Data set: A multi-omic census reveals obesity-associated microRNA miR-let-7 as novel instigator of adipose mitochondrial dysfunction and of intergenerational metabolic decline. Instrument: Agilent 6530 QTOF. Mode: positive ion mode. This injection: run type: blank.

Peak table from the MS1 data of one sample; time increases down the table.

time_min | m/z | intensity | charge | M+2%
4.82 | 207.060 | 7.8e2 | - | -
4.82 | 281.173 | 3.1e3 | 1 | -
4.82 | 409.133 | 1.0e3 | - | -
4.82 | 145.133 | 1.0e3 | - | -
4.82 | 195.126 | 1.0e3 | - | -
4.82 | 227.122 | 7.6e2 | - | -
4.83 | 499.114 | 2.9e3 | 1 | -
4.83 | 194.120 | 1.9e3 | - | -
4.83 | 116.976 | 1.6e3 | - | -
4.83 | 959.959 | 1.4e3 | - | -
4.83 | 151.036 | 1.1e3 | - | -
4.83 | 88.511 | 1.0e3 | - | -
4.83 | 152.022 | 8.2e2 | - | -
4.83 | 461.155 | 3.0e3 | - | -
4.83 | 549.206 | 2.2e3 | 1 | -
4.83 | 619.111 | 1.5e3 | - | -
4.83 | 159.968 | 1.1e3 | - | -
4.84 | 61.008 | 3.2e3 | - | -
4.84 | 467.298 | 1.0e3 | - | -
4.84 | 217.105 | 8.5e2 | - | -
4.84 | 136.052 | 2.7e3 | - | -
4.84 | 504.197 | 1.6e3 | - | -
4.84 | 229.040 | 1.4e3 | - | -
4.84 | 91.505 | 8.9e2 | - | -
4.85 | 156.042 | 1.2e3 | - | -
4.85 | 413.264 | 1.0e3 | - | -
4.85 | 274.176 | 2.4e3 | - | -
4.85 | 280.119 | 2.4e3 | - | -
4.85 | 262.108 | 2.1e3 | - | -
4.85 | 276.089 | 1.5e3 | - | -
4.85 | 391.282 | 1.5e3 | - | -
4.86 | 102.127 | 2.1e3 | - | -
4.86 | 178.123 | 1.8e3 | - | -
4.86 | 140.962 | 8.9e2 | - | -
4.87 | 275.101 | 3.6e3 | - | -
4.87 | 179.989 | 1.6e3 | - | -
4.87 | 273.168 | 2.4e3 | - | -
4.87 | 588.276 | 2.2e3 | - | -
4.87 | 593.232 | 2.1e3 | 1 | -
4.87 | 321.106 | 1.8e3 | - | -
